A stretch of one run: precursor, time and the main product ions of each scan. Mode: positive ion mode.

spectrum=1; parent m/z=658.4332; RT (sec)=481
        mz         RA
   147.084         15
   179.068         21
   219.136         14
   225.071         14
   228.139         25
   274.143         24
   292.155         26
   293.150         17
   310.168         14
   383.135         15
   426.250         23
   486.282         20
   495.258         17
   546.289         19
   549.343         15
   551.333         14
   598.423         30
   658.430        100

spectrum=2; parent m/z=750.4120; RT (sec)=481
        mz         RA
   251.088          6
   331.144          8
   401.190          7
   487.180         10
   636.415          5
   654.295          6
   687.482          5
   693.344         14
   694.350         12
   695.350         13
   709.382        100
   710.383         61
   711.380         46
   712.384         31
   713.401          6
   747.504          8
   748.500          6
   748.602          5

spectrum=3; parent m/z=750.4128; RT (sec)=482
        mz         RA
   209.138          5
   251.093         10
   252.102          6
   447.163          5
   487.183          5
   597.242          6
   653.333          6
   693.350         19
   694.326          7
   694.363         13
   695.346         14
   709.267          6
   709.382        100
   710.384         57
   711.382         72
   712.385         24
   713.378          5
   747.486          5

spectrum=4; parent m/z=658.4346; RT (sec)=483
        mz         RA
   109.905         16
   138.036         17
   143.084         16
   149.969         16
   179.072         25
   185.117         16
   200.140         25
   201.122         28
   218.162         16
   225.078         25
   227.205         17
   310.158         18
   377.201         19
   489.318         20
   549.343         32
   598.406         18
   601.431         19
   658.428        100

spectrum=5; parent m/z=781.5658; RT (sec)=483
        mz         RA
   101.057         23
   117.095         46
   122.097         63
   144.088         21
   255.238         28
   301.141         38
   315.226         20
   391.283        100
   392.288         65
   413.272         72
   415.253         35
   434.234         21
   463.312         21
   529.348         21
   571.292         24
   594.336         22
   779.198         23
   779.537         23

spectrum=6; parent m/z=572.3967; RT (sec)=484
        mz         RA
   174.129         19
   175.108         30
   175.131         13
   193.122         13
   202.123         30
   220.132         17
   230.114         20
   248.127         37
   249.125         17
   266.139         36
   288.118         17
   317.173         17
   400.247         36
   460.264         33
   512.372         27
   513.369         15
   514.371         12
   572.392        100

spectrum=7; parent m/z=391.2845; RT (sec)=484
        mz         RA
    97.103         18
   120.080         19
   121.086         26
   132.076         21
   149.024        100
   150.022         21
   182.997         28
   202.910         21
   226.039         19
   244.167         17
   279.160         18
   280.182         23
   306.150         21
   328.158         20
   334.189         21
   372.140         21
   388.382         20
   389.247         20

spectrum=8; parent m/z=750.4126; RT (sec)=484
        mz         RA
   200.102          5
   207.101          4
   251.127          4
   252.091          5
   281.068          5
   331.141          4
   693.345         16
   693.447          4
   694.352          9
   695.344         12
   696.347          7
   709.381        100
   710.382         53
   711.377         61
   712.381         28
   713.390          6
   747.491          4
   748.520          6

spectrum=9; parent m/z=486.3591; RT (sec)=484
        mz         RA
    78.003         10
   119.084         10
   121.101         10
   222.098          9
   226.159         10
   235.133         10
   244.088         10
   248.129         11
   253.057         10
   262.104         21
   265.050         16
   321.133         11
   373.209         11
   374.229        100
   375.231         26
   483.285         32
   484.310         17
   486.359         88

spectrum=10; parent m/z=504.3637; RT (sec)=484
        mz         RA
    67.931         17
   141.005         14
   143.017         14
   156.961         12
   157.128         14
   184.889         13
   231.216         12
   235.051        100
   237.060         12
   244.089         12
   254.211         12
   259.147         12
   291.112         43
   347.176         41
   377.192         21
   389.288         17
   404.250         12
   502.465         12

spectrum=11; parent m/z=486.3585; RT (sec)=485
        mz         RA
   137.851         11
   138.092         10
   147.116          9
   197.103         11
   256.261          8
   261.060          8
   262.103         25
   264.110         11
   265.017         11
   265.063         14
   273.067         11
   321.125         17
   373.194         11
   374.229         91
   375.241         11
   428.270         11
   484.286         13
   486.355        100

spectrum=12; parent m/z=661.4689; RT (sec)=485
        mz         RA
   179.071          9
   197.079          8
   199.120         11
   207.066          9
   225.076         12
   226.078         11
   383.148          8
   384.147         10
   419.218          8
   437.214          8
   439.204         16
   489.318          9
   495.265         17
   549.338         40
   550.350         22
   551.323         10
   601.449         16
   661.461        100

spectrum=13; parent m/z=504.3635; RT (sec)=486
        mz         RA
   147.122         31
   182.886         30
   190.045         35
   235.055         59
   236.049         29
   242.164         30
   252.942         30
   265.068         40
   321.122         59
   323.924         30
   337.134         28
   347.186         27
   373.188         29
   374.194         34
   377.185        100
   378.190         37
   433.255         33
   486.316         27

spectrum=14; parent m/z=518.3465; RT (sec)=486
        mz         RA
    91.055         10
    95.050         10
   123.091         10
   170.816         10
   211.007         12
   235.053         16
   236.047         10
   291.117         33
   291.276         12
   292.122         10
   346.936         12
   347.178         40
   348.178         23
   404.253         13
   405.246         10
   432.142         11
   481.279        100
   516.355         21

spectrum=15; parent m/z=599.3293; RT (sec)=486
        mz         RA
   140.073          2
   199.131          2
   200.129          2
   220.256          2
   260.060          2
   312.318          2
   315.299          2
   333.185          2
   339.180          2
   354.417          2
   424.275          2
   533.995          2
   565.165          2
   565.695          2
   586.735          2
   596.388          2
   596.422          2
   599.323        100

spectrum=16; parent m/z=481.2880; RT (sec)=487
        mz         RA
   134.098         45
   147.120         68
   167.108         50
   173.131         50
   176.116         47
   185.124         44
   194.113         44
   225.109         42
   269.099         43
   313.150         50
   319.682         50
   341.236         45
   373.191         76
   374.207         41
   439.296         49
   477.929         42
   478.281         53
   481.291        100

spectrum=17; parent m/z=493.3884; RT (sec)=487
        mz         RA
   121.101         31
   157.015         30
   184.891         28
   269.130         51
   270.157         38
   276.780         30
   298.216         30
   305.060         30
   313.249         30
   318.777         34
   343.822         29
   379.202         50
   381.264        100
   384.023         29
   405.197         30
   421.206         34
   478.273         34
   493.388         43

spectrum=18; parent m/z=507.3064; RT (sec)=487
        mz         RA
   109.099         27
   161.061         31
   243.858         25
   252.120         26
   265.057         25
   266.058         25
   288.805         25
   321.118         34
   369.085         26
   389.287         26
   463.297         28
   465.317         25
   466.322         40
   467.367         37
   469.348         29
   505.267         26
   505.336         69
   507.308        100

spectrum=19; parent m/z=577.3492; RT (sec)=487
        mz         RA
   119.085         33
   122.098         45
   132.002         36
   133.008         35
   211.188         36
   235.044         34
   240.951         31
   250.174         33
   301.148         35
   302.933         35
   315.121         51
   353.083         46
   441.225         32
   465.221        100
   466.227         33
   565.136         34
   575.391         36
   575.423         70

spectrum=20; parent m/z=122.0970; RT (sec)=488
        mz         RA
    44.910         25
    45.029         14
    83.908         17
    92.042         20
   106.066        100
   106.086         12
   106.119         12
   107.073         93
   108.042          8
   108.067         18
   114.979         14
   120.076         13
   122.094         61

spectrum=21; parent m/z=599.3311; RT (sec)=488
        mz         RA
    93.104         70
   158.958         73
   165.084         75
   183.063         71
   185.880         81
   230.900         70
   271.156         81
   314.190         81
   372.299         70
   386.292         70
   426.688         73
   453.351         73
   459.240         70
   516.542         68
   557.238         68
   587.322         78
   597.411        100
   597.491         70

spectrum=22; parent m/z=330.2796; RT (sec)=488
        mz         RA
    91.053         10
   150.810          7
   174.089         10
   174.130          6
   185.116          6
   231.148         10
   238.975          6
   239.757          5
   242.142          6
   244.173          6
   245.173         12
   300.126          6
   300.233         12
   301.230         12
   311.781          6
   314.244         71
   315.253         19
   330.276        100

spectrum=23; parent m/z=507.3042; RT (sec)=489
        mz         RA
   111.096         28
   143.014         19
   166.912         29
   184.894         19
   186.883         24
   187.150         23
   210.879         23
   216.916         20
   258.182         31
   261.114         22
   271.143         24
   392.206         24
   399.166         25
   431.682         19
   466.330         22
   504.318         26
   504.442         28
   505.334        100

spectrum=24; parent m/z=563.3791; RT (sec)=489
        mz         RA
   137.126         11
   206.883          8
   208.205          9
   282.274          8
   282.300          9
   310.142          8
   337.123          8
   361.257          8
   371.194          9
   451.316         10
   465.832          8
   519.373         10
   539.398          9
   554.709         10
   560.417          9
   561.379         21
   561.393         13
   563.373        100

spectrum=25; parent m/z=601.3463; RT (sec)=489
        mz         RA
   134.992          2
   142.025          2
   228.126          1
   235.054          3
   272.981          2
   300.199          2
   332.324          2
   348.699          2
   423.234          2
   485.275          2
   540.615          2
   548.058          2
   551.418          2
   589.413          2
   599.322          4
   599.452          2
   599.524          2
   601.340        100

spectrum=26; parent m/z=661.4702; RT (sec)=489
        mz         RA
   161.058         21
   179.071         16
   189.052         15
   207.064         18
   225.075         64
   226.073          8
   243.083         10
   439.194         10
   489.316         20
   490.329         11
   495.263          8
   549.344         21
   550.340          9
   601.444         28
   602.447         14
   658.495         11
   659.464         13
   661.463        100

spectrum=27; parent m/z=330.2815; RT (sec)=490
        mz         RA
    48.047         17
    91.055         17
   115.931         16
   195.828         19
   216.137         18
   232.162         20
   235.899         16
   240.263         22
   245.191         28
   274.216         20
   283.140         17
   287.229         22
   299.213         42
   300.234         28
   305.206         25
   314.246        100
   315.255         54
   316.256         37

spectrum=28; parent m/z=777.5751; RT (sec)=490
        mz         RA
   122.914          8
   159.059          8
   226.951          8
   229.086          8
   249.133          8
   254.115          8
   292.759         11
   305.982          9
   350.228          9
   437.258          8
   498.980          9
   554.864          8
   599.292          8
   615.133         13
   774.490          9
   775.523          8
   775.980          8
   777.565        100

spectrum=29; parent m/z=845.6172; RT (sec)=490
        mz         RA
   175.134         56
   177.118         42
   189.093         38
   205.090         50
   235.101         48
   251.128         40
   279.083        100
   287.106         40
   297.094         45
   310.137         57
   318.169         43
   537.362         42
   560.711         46
   611.414         52
   783.585         58
   786.598         41
   842.568         88
   843.681         40

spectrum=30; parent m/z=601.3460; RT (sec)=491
        mz         RA
   158.962         48
   180.007         40
   224.143         47
   226.955         38
   320.191         51
   366.245         37
   375.209         50
   377.182         45
   392.116         38
   393.816         37
   445.441         38
   456.791         45
   513.296         50
   556.347         61
   566.344         41
   598.489         40
   599.328        100
   599.365         45

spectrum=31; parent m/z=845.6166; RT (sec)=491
        mz         RA
   207.104         37
   233.084         29
   235.102         24
   279.088         47
   281.052         26
   297.093         30
   300.161         22
   301.155         28
   318.173         25
   498.281         21
   509.311         27
   527.333         22
   618.382         21
   782.574         21
   783.583         27
   842.570         45
   843.584         46
   845.608        100

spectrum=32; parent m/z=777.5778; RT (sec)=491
        mz         RA
   150.092         14
   151.971         14
   165.013         16
   185.891         17
   235.157         14
   294.174         17
   317.153         15
   325.060         13
   360.229         16
   387.393         13
   388.785         19
   403.229         14
   403.353         17
   406.067         14
   443.347         19
   775.022         14
   775.504         22
   777.570        100

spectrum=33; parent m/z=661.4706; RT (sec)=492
        mz         RA
   133.065         13
   161.058         21
   179.071         22
   189.057         14
   207.065         36
   225.074         60
   226.081         12
   377.192         14
   489.320         27
   490.323         14
   549.331         20
   550.335          8
   601.443         31
   602.446         17
   658.493         11
   659.468          8
   659.504         14
   661.464        100

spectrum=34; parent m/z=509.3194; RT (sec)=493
        mz         RA
   109.107          9
   117.098          9
   148.966          7
   167.065          7
   171.152          7
   174.141          8
   221.070          7
   287.765          8
   316.789          7
   361.322          7
   373.234          9
   381.788          7
   382.236          8
   425.145          7
   506.250          9
   507.329         19
   507.433          7
   509.315        100

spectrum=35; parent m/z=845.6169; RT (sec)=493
        mz         RA
   233.081         27
   251.098         19
   261.073         22
   279.084         45
   280.090         24
   297.094         18
   300.152         18
   347.158         21
   509.316         20
   561.346         21
   673.459         34
   733.474         18
   785.602         19
   842.567         54
   842.623         20
   843.580         40
   843.643         38
   845.609        100

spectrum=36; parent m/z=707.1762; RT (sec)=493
        mz         RA
   121.099         40
   147.063         40
   184.897         38
   207.036         47
   207.838         37
   269.008         37
   282.055         57
   283.052         51
   285.055         38
   299.058         47
   343.011        100
   373.115         43
   410.282         39
   498.319         45
   566.345         39
   700.456         38
   703.826         39
   705.463         73

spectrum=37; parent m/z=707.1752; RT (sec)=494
        mz         RA
   130.157         13
   149.075          9
   151.048          9
   224.063          9
   268.972         16
   281.050         18
   285.009         19
   345.015         11
   361.007         10
   371.155         19
   392.290         14
   483.665         11
   495.258         17
   498.311          9
   514.438         10
   607.390          9
   705.494         14
   707.175        100

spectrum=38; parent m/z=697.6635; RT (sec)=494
        mz         RA
   107.964         19
   225.047         16
   267.000         20
   281.051         29
   285.009         19
   290.058         21
   324.996         17
   345.278         16
   355.074         31
   359.028         26
   360.326        100
   361.328         37
   397.340         20
   463.311         20
   675.451         17
   694.434         19
   694.878         19
   695.392         21

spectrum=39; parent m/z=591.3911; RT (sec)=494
        mz         RA
   173.079         65
   184.884         68
   193.065         70
   211.059        100
   213.081         76
   214.123         66
   240.146         79
   256.262         75
   310.302         80
   327.333         68
   346.188         69
   379.133         70
   419.269         93
   422.760         65
   535.344         86
   545.324         69
   588.893         70
   589.430         68

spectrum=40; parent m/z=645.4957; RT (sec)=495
        mz         RA
   168.932         12
   177.088         12
   208.137         12
   214.161         10
   235.047         10
   240.918          9
   278.236         10
   279.266         11
   291.104         15
   311.297          9
   329.167         12
   423.210         11
   441.303          9
   545.374          9
   603.411         16
   642.443         13
   643.372         10
   645.490        100

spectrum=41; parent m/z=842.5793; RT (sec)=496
        mz         RA
   227.136         32
   235.096         29
   254.155         42
   272.161         27
   273.163         31
   279.087         95
   297.098         35
   300.160         66
   318.170         56
   364.176         29
   561.311         28
   561.348         28
   610.411         28
   673.453         30
   782.538         47
   782.631         33
   785.596         58
   842.572        100

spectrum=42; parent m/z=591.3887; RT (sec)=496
        mz         RA
   107.087         61
   122.091         63
   145.099         56
   150.063         63
   151.038         66
   213.083         73
   269.135         57
   310.316         56
   392.179         56
   479.289         56
   481.278         83
   525.270         57
   531.354         84
   588.379         57
   588.415        100
   589.360         89
   589.369         67
   589.388         83

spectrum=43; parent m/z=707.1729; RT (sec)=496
        mz         RA
   109.077         49
   122.098         50
   147.108         51
   176.970         54
   255.233         47
   331.222         62
   361.012         48
   369.364         52
   374.292         50
   384.128         55
   439.196         49
   456.251         53
   491.306         50
   525.845         48
   552.355         51
   589.525         55
   705.415         63
   705.481        100

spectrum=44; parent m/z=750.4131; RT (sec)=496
        mz         RA
   333.064          3
   387.206          4
   447.152          4
   487.187          6
   521.220          3
   631.430          6
   653.312          9
   654.323          4
   655.314          4
   656.317          4
   693.347         28
   694.353         21
   695.351         13
   696.349          6
   709.380        100
   710.383         64
   711.380         70
   712.378         22

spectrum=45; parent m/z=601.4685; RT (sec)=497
        mz         RA
    98.982         13
   133.086         16
   222.163         12
   225.103         13
   244.070         15
   250.111         12
   250.143         12
   292.882         12
   320.234         15
   328.163         69
   329.164         13
   341.358         11
   472.463         12
   487.348         15
   559.963         13
   599.289         14
   599.912         14
   601.464        100

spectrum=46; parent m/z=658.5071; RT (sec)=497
        mz         RA
   151.072         28
   161.089         29
   173.010         32
   175.124         29
   179.071         56
   207.065         46
   225.076        100
   226.082         29
   226.953         29
   377.182         33
   439.210         33
   493.983         28
   546.377         41
   549.342         65
   549.463         28
   550.327         42
   601.434         36
   654.908         31

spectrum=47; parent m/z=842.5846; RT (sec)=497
        mz         RA
   157.105         50
   158.971         48
   227.154         54
   235.109         45
   279.076         94
   282.150         74
   300.166         67
   346.165         78
   503.321         56
   503.830         57
   561.323         47
   561.351         56
   670.419         47
   722.525         53
   730.452         67
   782.539         50
   785.595         50
   842.580        100

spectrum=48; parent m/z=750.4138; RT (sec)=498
        mz         RA
   333.072          4
   387.205          3
   447.143          4
   487.177          6
   523.236          4
   631.420          4
   653.318          6
   654.326          5
   655.319          4
   693.348         27
   694.352         13
   695.343         14
   696.350          8
   709.379        100
   710.384         47
   711.380         60
   712.379         17
   713.389          5

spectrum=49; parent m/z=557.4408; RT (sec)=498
        mz         RA
   159.132          7
   184.881          7
   203.943          7
   222.107          7
   267.010          8
   283.161          9
   312.317          8
   313.253          6
   336.032          7
   354.312          6
   389.225          7
   397.316          7
   425.347          7
   554.354          7
   555.382          7
   555.427          7
   555.455         10
   557.438        100

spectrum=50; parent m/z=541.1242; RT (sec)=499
        mz         RA
   101.949         21
   109.111         24
   135.006         20
   149.119         22
   150.041         22
   174.125         22
   236.925         23
   237.919         23
   246.977         22
   265.951         20
   286.254         21
   286.817         25
   334.076         22
   361.028         22
   382.933         21
   423.268         21
   538.402         34
   541.117        100

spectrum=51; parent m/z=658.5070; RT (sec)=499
        mz         RA
   151.066         27
   161.058         20
   207.064         50
   208.071         29
   216.928         19
   225.075         86
   226.074         25
   228.894         17
   234.023         21
   243.090         19
   377.193         22
   434.255         18
   495.255         17
   547.378         24
   549.333         18
   601.437         27
   656.436         22
   658.505        100

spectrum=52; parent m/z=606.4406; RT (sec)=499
        mz         RA
    98.981         25
   119.090         23
   133.104         31
   143.121         34
   147.087         29
   159.112         26
   173.094         24
   184.884         24
   200.860         24
   240.134         26
   277.157         26
   282.984         24
   304.153         33
   321.126         27
   322.163        100
   323.166         24
   371.157         25
   604.410         36

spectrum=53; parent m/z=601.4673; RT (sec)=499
        mz         RA
    86.072         25
   113.008         24
   138.094         24
   142.943         26
   155.076         31
   158.962         25
   184.783         28
   211.204         24
   245.066         31
   322.164         29
   375.183         24
   466.323         31
   497.769         29
   509.372         27
   563.426         32
   570.335         25
   599.328         28
   601.460        100

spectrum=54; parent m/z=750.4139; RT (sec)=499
        mz         RA
   331.145          3
   487.186          5
   489.185          4
   523.223          3
   631.433          5
   632.434          4
   653.320          6
   654.325          4
   655.323          5
   693.349         25
   694.351         11
   695.351         16
   696.351          7
   709.380        100
   710.385         53
   711.381         53
   712.384         20
   713.387          3

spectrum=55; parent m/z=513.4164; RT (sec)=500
        mz         RA
   121.101          6
   122.095          6
   130.898          6
   223.093          6
   244.170          6
   257.164          6
   267.958          7
   298.175          7
   301.200          8
   318.789          6
   336.813          6
   363.380          6
   393.343          6
   401.228          7
   507.949          6
   511.315          9
   511.495          6
   513.412        100

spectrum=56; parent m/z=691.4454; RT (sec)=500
        mz         RA
   127.826          8
   205.088         29
   233.079         15
   251.088         34
   269.100         22
   308.148          9
   407.171         12
   520.300          9
   520.355          9
   579.296         11
   631.410          9
   633.419         12
   640.297          9
   644.428          9
   688.464         17
   689.471         15
   689.524         22
   691.435        100

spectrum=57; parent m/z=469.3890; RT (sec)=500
        mz         RA
   108.086          9
   121.101          8
   133.100          8
   143.884          8
   175.151          8
   209.155          9
   227.199          8
   241.119          7
   287.177          7
   289.273          8
   330.267          7
   337.749          8
   364.299          9
   368.296          8
   410.311          9
   449.336          8
   467.846          7
   469.386        100

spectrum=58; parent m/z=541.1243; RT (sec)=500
        mz         RA
   148.059         21
   150.132         26
   170.057         21
   184.100         26
   184.840         21
   184.889         24
   282.274         39
   301.063         21
   315.324         22
   352.730         24
   368.306         21
   445.875         24
   510.442         21
   538.282         25
   538.346         32
   539.215         26
   539.322         20
   541.122        100

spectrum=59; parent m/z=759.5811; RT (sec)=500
        mz         RA
   122.100         11
   256.137         11
   302.217          9
   320.147         16
   472.280         10
   520.289          9
   535.335          9
   584.399         19
   644.417         10
   647.453         27
   648.456         12
   696.501          9
   756.528         29
   757.326         10
   757.453         20
   757.536         24
   758.026         11
   759.573        100

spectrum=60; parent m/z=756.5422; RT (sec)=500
        mz         RA
   210.135         12
   256.133         14
   365.146         16
   472.260         19
   584.385         21
   633.425         16
   645.401         12
   647.444         14
   695.356         17
   696.347         34
   696.489         12
   696.526         13
   697.356         22
   711.381         31
   712.383        100
   713.389         56
   714.382         15
   756.536         64

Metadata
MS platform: maXis
Preparation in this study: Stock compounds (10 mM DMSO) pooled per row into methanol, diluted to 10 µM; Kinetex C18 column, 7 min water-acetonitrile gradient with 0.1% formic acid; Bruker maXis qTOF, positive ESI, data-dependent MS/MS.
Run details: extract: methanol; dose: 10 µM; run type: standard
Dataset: NIH Pharmacologically Active Library
